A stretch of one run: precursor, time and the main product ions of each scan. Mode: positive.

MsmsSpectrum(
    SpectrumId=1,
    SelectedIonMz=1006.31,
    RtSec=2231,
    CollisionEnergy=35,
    MZ=[691.801, 723.816, 816.773, 827.567, 872.978, 882.297, 909.743, 921.588, 934.107, 935.747, 947.416, 949.010, 954.137, 955.659, 957.497, 961.537, 965.039, 971.228, 972.445, 973.601, 975.948, 976.730, 977.871, 978.617, 982.870, 983.604, 986.146, 987.402, 988.229, 989.397, 990.189, 991.399, 992.233, 993.635, 995.804, 999.720],
    y=[9, 7, 6, 5, 5, 5, 7, 8, 12, 12, 7, 13, 18, 11, 7, 13, 17, 12, 16, 21, 26, 28, 12, 11, 32, 7, 28, 70, 27, 31, 100, 27, 22, 38, 9, 5]
)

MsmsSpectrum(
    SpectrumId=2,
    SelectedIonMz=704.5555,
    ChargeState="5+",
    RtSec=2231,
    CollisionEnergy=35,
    MZ=[639.547, 668.848, 671.994, 675.872, 678.463, 679.905, 681.992, 684.069, 687.054, 690.574, 692.126, 693.025, 694.249, 696.058, 776.216, 780.856, 793.594, 794.528, 798.647, 800.950, 801.850, 805.403, 806.058, 807.728, 815.754, 819.345, 820.345, 823.538, 830.867, 848.662, 849.680, 852.199, 856.634, 857.445, 921.247, 1914.422],
    y=[14, 14, 17, 16, 65, 24, 20, 100, 17, 25, 24, 21, 23, 68, 14, 15, 15, 24, 58, 18, 21, 24, 65, 15, 17, 20, 21, 20, 17, 21, 48, 20, 71, 17, 17, 43]
)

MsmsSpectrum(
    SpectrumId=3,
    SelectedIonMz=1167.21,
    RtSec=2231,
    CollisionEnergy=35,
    MZ=[774.457, 907.799, 920.193, 939.136, 949.903, 1084.505, 1087.591, 1091.316, 1098.537, 1100.447, 1114.343, 1115.197, 1118.625, 1119.729, 1123.638, 1124.240, 1127.618, 1128.455, 1129.662, 1130.283, 1134.040, 1135.764, 1136.406, 1137.516, 1138.464, 1141.675, 1142.904, 1143.679, 1145.140, 1146.108, 1148.094, 1148.697, 1150.316, 1152.322, 1153.985, 1155.221],
    y=[5, 8, 5, 4, 5, 6, 9, 19, 8, 15, 12, 14, 11, 10, 5, 26, 17, 17, 11, 5, 31, 5, 8, 30, 8, 8, 14, 27, 33, 12, 80, 11, 100, 80, 6, 12]
)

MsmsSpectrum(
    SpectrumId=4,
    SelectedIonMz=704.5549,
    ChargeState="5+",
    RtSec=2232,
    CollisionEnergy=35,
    MZ=[650.247, 655.547, 658.999, 664.183, 674.775, 676.584, 678.536, 680.422, 681.796, 684.144, 687.931, 690.600, 692.345, 693.087, 694.615, 695.983, 776.934, 794.183, 798.928, 799.900, 800.922, 805.466, 806.319, 815.419, 825.847, 827.927, 830.351, 833.162, 849.782, 854.782, 856.358, 857.054, 1982.313, 1987.509, 1994.766, 1996.762],
    y=[31, 20, 39, 23, 31, 38, 74, 32, 28, 100, 40, 19, 48, 41, 23, 94, 27, 29, 49, 30, 32, 58, 50, 34, 30, 24, 35, 30, 19, 48, 37, 60, 34, 24, 21, 23]
)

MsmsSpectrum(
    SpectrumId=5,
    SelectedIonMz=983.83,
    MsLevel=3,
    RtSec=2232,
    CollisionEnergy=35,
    MZ=[509.162, 629.328, 805.338, 894.663, 930.450],
    y=[40, 100, 15, 32, 46]
)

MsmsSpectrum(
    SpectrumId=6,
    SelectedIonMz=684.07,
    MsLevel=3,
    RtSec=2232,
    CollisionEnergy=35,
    MZ=[323.080, 372.713, 557.455, 634.726, 640.072, 641.372, 643.316, 653.873, 657.301, 661.804, 664.282, 665.269, 666.013, 671.691, 673.011, 675.183],
    y=[27, 12, 3, 30, 9, 22, 16, 15, 96, 27, 77, 13, 4, 49, 100, 56]
)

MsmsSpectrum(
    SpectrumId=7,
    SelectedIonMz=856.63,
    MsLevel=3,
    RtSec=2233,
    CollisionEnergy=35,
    MZ=[267.602, 503.547, 576.151, 628.507, 636.524, 742.505, 744.404, 745.509, 754.631, 766.038, 793.340, 823.104, 827.447, 830.248, 837.513, 841.056, 844.019, 845.793, 847.608],
    y=[17, 7, 6, 3, 2, 11, 15, 4, 10, 28, 16, 18, 50, 34, 22, 13, 15, 100, 42]
)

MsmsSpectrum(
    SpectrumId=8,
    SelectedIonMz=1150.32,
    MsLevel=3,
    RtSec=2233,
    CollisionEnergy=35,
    MZ=[313.333, 777.808, 800.299, 1123.479],
    y=[25, 9, 71, 100]
)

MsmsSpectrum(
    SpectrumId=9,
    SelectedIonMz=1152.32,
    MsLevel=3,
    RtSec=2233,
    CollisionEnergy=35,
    MZ=[619.758, 925.126, 1009.917, 1114.391, 1133.834, 1137.988],
    y=[29, 4, 11, 63, 100, 52]
)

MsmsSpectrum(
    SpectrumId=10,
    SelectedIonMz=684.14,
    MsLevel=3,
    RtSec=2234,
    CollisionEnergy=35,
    MZ=[275.394, 400.794, 551.975, 573.174, 638.201, 659.112, 663.753, 671.459, 675.015, 675.669, 679.766],
    y=[3, 3, 20, 15, 27, 100, 68, 59, 76, 42, 9]
)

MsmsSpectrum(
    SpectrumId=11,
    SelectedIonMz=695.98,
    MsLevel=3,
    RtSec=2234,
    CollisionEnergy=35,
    MZ=[340.267, 578.388, 606.708, 616.026, 620.040, 630.809, 651.112, 652.030, 652.705, 660.967, 670.200, 673.600, 674.598, 678.715, 680.033, 684.446, 687.478],
    y=[7, 16, 7, 46, 57, 100, 38, 7, 5, 48, 15, 31, 32, 27, 43, 35, 36]
)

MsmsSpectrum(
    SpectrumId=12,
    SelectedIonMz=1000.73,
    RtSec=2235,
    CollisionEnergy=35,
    MZ=[304.169, 357.112, 516.681, 519.020, 686.717, 721.639, 775.054, 793.885, 866.402, 931.771, 932.993, 943.355, 950.579, 951.324, 955.990, 959.292, 961.255, 964.553, 966.101, 967.874, 969.579, 972.620, 974.956, 977.116, 978.491, 979.180, 981.863, 982.474, 983.278, 984.329, 985.418, 986.260, 987.905, 989.411, 990.112, 994.214],
    y=[5, 5, 4, 6, 4, 4, 7, 4, 5, 5, 17, 12, 8, 9, 12, 11, 8, 6, 23, 30, 11, 28, 6, 18, 22, 10, 22, 4, 8, 100, 6, 13, 61, 23, 8, 5]
)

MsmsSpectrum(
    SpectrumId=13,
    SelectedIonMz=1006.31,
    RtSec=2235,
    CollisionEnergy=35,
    MZ=[674.123, 822.780, 889.226, 897.726, 925.499, 926.178, 927.499, 929.742, 934.839, 949.113, 952.836, 957.524, 959.827, 963.724, 964.821, 965.790, 968.944, 971.281, 972.384, 973.522, 974.917, 975.762, 977.270, 978.420, 979.814, 981.689, 985.269, 986.751, 987.875, 988.640, 990.068, 990.776, 991.866, 993.567, 994.730, 995.479],
    y=[6, 4, 8, 5, 4, 5, 9, 6, 5, 13, 4, 4, 4, 21, 10, 7, 17, 9, 7, 5, 8, 4, 11, 16, 41, 9, 16, 10, 29, 4, 100, 20, 31, 26, 10, 4]
)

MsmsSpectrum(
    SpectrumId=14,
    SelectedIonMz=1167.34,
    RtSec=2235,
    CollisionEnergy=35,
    MZ=[587.057, 1063.131, 1069.157, 1071.987, 1098.571, 1104.960, 1107.203, 1108.894, 1110.324, 1112.652, 1113.865, 1114.715, 1121.360, 1123.667, 1126.406, 1127.883, 1129.379, 1130.173, 1131.055, 1132.632, 1133.519, 1134.981, 1136.032, 1138.693, 1140.762, 1141.390, 1142.879, 1143.887, 1144.725, 1145.777, 1147.922, 1148.743, 1149.620, 1150.626, 1152.353, 1153.302],
    y=[14, 12, 11, 14, 15, 23, 11, 23, 13, 27, 12, 42, 15, 24, 33, 12, 71, 18, 25, 17, 41, 53, 48, 13, 29, 21, 24, 17, 17, 51, 84, 43, 21, 100, 97, 36]
)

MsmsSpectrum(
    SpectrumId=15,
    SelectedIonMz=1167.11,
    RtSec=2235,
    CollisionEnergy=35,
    MZ=[1020.927, 1053.276, 1088.592, 1094.107, 1097.991, 1109.256, 1117.074, 1119.880, 1122.038, 1123.396, 1124.624, 1125.405, 1126.387, 1128.414, 1129.435, 1131.163, 1133.978, 1136.260, 1136.923, 1137.981, 1138.819, 1139.977, 1140.836, 1141.674, 1142.354, 1143.354, 1144.845, 1145.704, 1147.593, 1148.532, 1149.485, 1150.571, 1151.636, 1152.304, 1153.437, 1154.455],
    y=[23, 11, 22, 12, 17, 25, 14, 19, 42, 25, 21, 22, 42, 15, 25, 51, 32, 43, 19, 40, 65, 46, 45, 10, 18, 26, 72, 14, 17, 100, 65, 82, 34, 86, 43, 43]
)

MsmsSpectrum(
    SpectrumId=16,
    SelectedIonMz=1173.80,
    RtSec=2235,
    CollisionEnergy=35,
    MZ=[1061.209, 1070.408, 1085.650, 1099.828, 1104.825, 1120.135, 1121.449, 1123.255, 1124.642, 1126.497, 1130.174, 1132.557, 1133.166, 1134.286, 1136.099, 1136.930, 1141.464, 1142.447, 1143.600, 1144.937, 1147.541, 1149.160, 1150.378, 1151.755, 1152.669, 1153.654, 1154.753, 1155.496, 1156.120, 1157.191, 1157.978, 1158.987, 1159.807, 1161.108, 1162.034, 1165.151],
    y=[11, 12, 12, 7, 17, 21, 28, 7, 12, 13, 30, 10, 26, 28, 30, 7, 36, 44, 10, 8, 18, 41, 32, 100, 60, 40, 72, 34, 27, 87, 27, 88, 44, 10, 36, 8]
)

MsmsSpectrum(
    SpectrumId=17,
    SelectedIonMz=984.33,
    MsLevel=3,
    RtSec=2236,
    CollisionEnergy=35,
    MZ=[571.553, 818.491, 946.793],
    y=[50, 100, 56]
)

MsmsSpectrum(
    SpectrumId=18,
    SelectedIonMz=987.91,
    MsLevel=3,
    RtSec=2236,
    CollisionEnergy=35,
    MZ=[944.298, 968.689],
    y=[42, 100]
)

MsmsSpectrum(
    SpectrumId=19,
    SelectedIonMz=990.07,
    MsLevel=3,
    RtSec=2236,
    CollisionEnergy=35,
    MZ=[423.033, 660.596, 778.561, 939.960, 955.916],
    y=[9, 13, 26, 38, 100]
)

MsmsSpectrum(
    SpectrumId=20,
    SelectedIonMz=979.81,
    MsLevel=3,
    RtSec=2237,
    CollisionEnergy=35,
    MZ=[483.110],
    y=[100]
)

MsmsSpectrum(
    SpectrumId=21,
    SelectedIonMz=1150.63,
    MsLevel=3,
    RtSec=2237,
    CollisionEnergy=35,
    MZ=[475.952, 812.688, 997.166],
    y=[19, 54, 100]
)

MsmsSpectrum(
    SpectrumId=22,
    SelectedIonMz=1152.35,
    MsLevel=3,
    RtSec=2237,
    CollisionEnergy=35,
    MZ=[534.698, 838.671, 1094.022],
    y=[35, 100, 83]
)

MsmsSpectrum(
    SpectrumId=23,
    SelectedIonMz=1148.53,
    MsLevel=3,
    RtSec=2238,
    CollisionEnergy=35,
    MZ=[478.484, 577.045, 595.159, 764.903, 1066.706],
    y=[17, 23, 76, 100, 46]
)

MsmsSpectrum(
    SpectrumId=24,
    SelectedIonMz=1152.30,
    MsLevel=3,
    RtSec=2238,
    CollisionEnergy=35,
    MZ=[1098.335],
    y=[100]
)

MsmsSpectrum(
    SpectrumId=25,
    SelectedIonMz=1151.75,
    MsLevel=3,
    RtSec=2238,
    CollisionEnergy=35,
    MZ=[305.944, 606.780],
    y=[25, 100]
)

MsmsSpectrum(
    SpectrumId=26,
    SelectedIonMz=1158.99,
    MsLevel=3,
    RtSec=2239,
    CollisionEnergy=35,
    MZ=[539.574, 553.323, 936.445, 1069.648, 1111.849, 1133.823, 1140.005],
    y=[23, 9, 11, 13, 100, 65, 70]
)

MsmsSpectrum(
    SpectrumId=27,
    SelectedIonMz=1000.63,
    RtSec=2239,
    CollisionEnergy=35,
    MZ=[510.756, 562.780, 641.521, 708.221, 720.836, 722.874, 755.832, 796.089, 842.127, 878.343, 950.891, 955.412, 960.156, 962.518, 964.077, 965.908, 968.250, 969.941, 970.728, 973.923, 974.542, 975.266, 977.625, 978.391, 979.824, 981.533, 982.576, 983.249, 984.389, 986.328, 987.251, 988.044, 989.002, 989.633, 990.250, 991.282],
    y=[6, 8, 5, 5, 9, 5, 11, 18, 5, 10, 22, 12, 11, 8, 5, 7, 26, 14, 16, 12, 15, 25, 14, 15, 26, 60, 16, 18, 100, 32, 13, 17, 29, 27, 47, 12]
)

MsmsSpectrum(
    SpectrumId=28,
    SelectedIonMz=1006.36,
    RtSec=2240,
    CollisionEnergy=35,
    MZ=[554.675, 558.794, 714.946, 723.120, 762.964, 773.402, 794.917, 822.533, 898.609, 935.309, 940.722, 944.561, 957.298, 958.617, 962.328, 965.343, 970.235, 971.414, 972.193, 976.811, 978.395, 980.640, 981.997, 983.791, 985.215, 986.324, 987.676, 988.391, 989.689, 990.471, 991.391, 992.659, 993.352, 994.044, 994.875, 996.011],
    y=[6, 7, 13, 7, 6, 13, 9, 6, 8, 12, 14, 6, 11, 6, 12, 13, 37, 31, 34, 24, 25, 6, 34, 27, 15, 12, 100, 10, 56, 89, 32, 37, 49, 19, 9, 6]
)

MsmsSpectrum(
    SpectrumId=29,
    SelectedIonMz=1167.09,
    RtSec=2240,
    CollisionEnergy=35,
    MZ=[822.664, 879.927, 898.673, 963.076, 1070.720, 1075.797, 1094.828, 1098.676, 1101.781, 1109.254, 1111.617, 1112.268, 1113.071, 1119.310, 1123.585, 1124.242, 1126.489, 1128.760, 1131.028, 1132.275, 1133.374, 1134.890, 1136.025, 1136.643, 1137.864, 1140.180, 1142.631, 1143.647, 1145.205, 1148.086, 1149.427, 1150.593, 1151.361, 1152.307, 1154.008, 1155.092],
    y=[10, 5, 6, 5, 11, 5, 15, 13, 4, 9, 6, 7, 15, 5, 9, 10, 54, 7, 39, 9, 19, 6, 22, 18, 7, 33, 8, 28, 47, 39, 41, 100, 6, 33, 16, 21]
)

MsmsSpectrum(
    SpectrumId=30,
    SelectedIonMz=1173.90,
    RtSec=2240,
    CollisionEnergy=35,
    MZ=[822.076, 822.944, 1072.300, 1081.484, 1096.798, 1102.442, 1109.983, 1118.430, 1121.749, 1126.000, 1132.233, 1133.396, 1136.296, 1137.622, 1138.620, 1140.453, 1142.201, 1143.146, 1144.474, 1145.654, 1146.546, 1147.419, 1148.515, 1149.193, 1150.271, 1151.146, 1152.080, 1152.995, 1154.126, 1154.929, 1156.958, 1157.766, 1158.860, 1159.862, 1160.711, 1161.754],
    y=[9, 10, 9, 12, 15, 13, 10, 12, 22, 24, 12, 20, 34, 10, 12, 23, 21, 24, 31, 41, 13, 40, 18, 12, 25, 47, 31, 53, 42, 100, 88, 31, 78, 43, 13, 26]
)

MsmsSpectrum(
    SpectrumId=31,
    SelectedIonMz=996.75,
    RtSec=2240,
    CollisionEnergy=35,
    MZ=[498.520, 548.560, 720.629, 725.503, 787.099, 843.030, 893.855, 903.373, 924.720, 936.248, 943.187, 944.057, 948.199, 952.502, 954.608, 955.575, 956.449, 958.526, 963.781, 968.463, 969.291, 970.438, 971.254, 972.178, 973.839, 975.407, 976.339, 977.916, 979.358, 980.387, 981.320, 982.108, 983.272, 984.192, 986.031, 987.698],
    y=[6, 7, 6, 7, 6, 8, 7, 6, 6, 16, 6, 8, 7, 22, 19, 14, 12, 6, 14, 11, 26, 15, 16, 26, 53, 13, 19, 21, 20, 100, 16, 37, 50, 29, 13, 5]
)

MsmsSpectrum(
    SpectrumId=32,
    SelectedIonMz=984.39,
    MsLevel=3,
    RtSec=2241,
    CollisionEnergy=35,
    MZ=[344.277, 384.513, 949.237],
    y=[9, 15, 100]
)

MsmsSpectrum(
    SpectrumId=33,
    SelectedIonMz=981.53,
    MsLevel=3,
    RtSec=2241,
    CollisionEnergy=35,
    MZ=[305.841, 654.677],
    y=[100, 65]
)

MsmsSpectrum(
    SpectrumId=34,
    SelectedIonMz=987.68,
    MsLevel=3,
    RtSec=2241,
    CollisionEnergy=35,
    MZ=[510.719, 874.578, 976.116],
    y=[51, 100, 80]
)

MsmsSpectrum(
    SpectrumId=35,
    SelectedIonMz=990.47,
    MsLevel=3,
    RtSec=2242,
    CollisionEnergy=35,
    MZ=[278.710, 383.196, 487.382, 633.392, 943.731, 945.668],
    y=[22, 24, 14, 26, 100, 36]
)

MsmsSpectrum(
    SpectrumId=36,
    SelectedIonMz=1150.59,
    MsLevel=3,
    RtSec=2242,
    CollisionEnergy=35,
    MZ=[682.578, 938.897, 1118.901],
    y=[30, 100, 16]
)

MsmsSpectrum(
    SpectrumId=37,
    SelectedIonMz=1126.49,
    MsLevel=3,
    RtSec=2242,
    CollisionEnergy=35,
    MZ=[425.039, 601.021, 810.450, 1017.643, 1057.331],
    y=[32, 38, 22, 100, 20]
)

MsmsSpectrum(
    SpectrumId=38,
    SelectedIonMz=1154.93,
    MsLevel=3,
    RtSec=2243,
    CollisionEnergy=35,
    MZ=[491.941, 1049.861, 1087.064, 1133.337, 1136.881, 1137.570, 1141.569],
    y=[11, 7, 73, 76, 85, 21, 100]
)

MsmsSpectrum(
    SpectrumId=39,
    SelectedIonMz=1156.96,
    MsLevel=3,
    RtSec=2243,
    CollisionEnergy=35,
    MZ=[476.831, 837.405],
    y=[100, 32]
)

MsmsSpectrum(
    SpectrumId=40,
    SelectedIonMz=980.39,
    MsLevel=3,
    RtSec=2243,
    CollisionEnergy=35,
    MZ=[407.306, 500.844],
    y=[100, 55]
)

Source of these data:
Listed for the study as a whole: food metagenome, blank sample
Acquired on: LTQ-FT (Thermo Fisher Scientific)
Sample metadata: food: Bread; organism: food metagenome
Study: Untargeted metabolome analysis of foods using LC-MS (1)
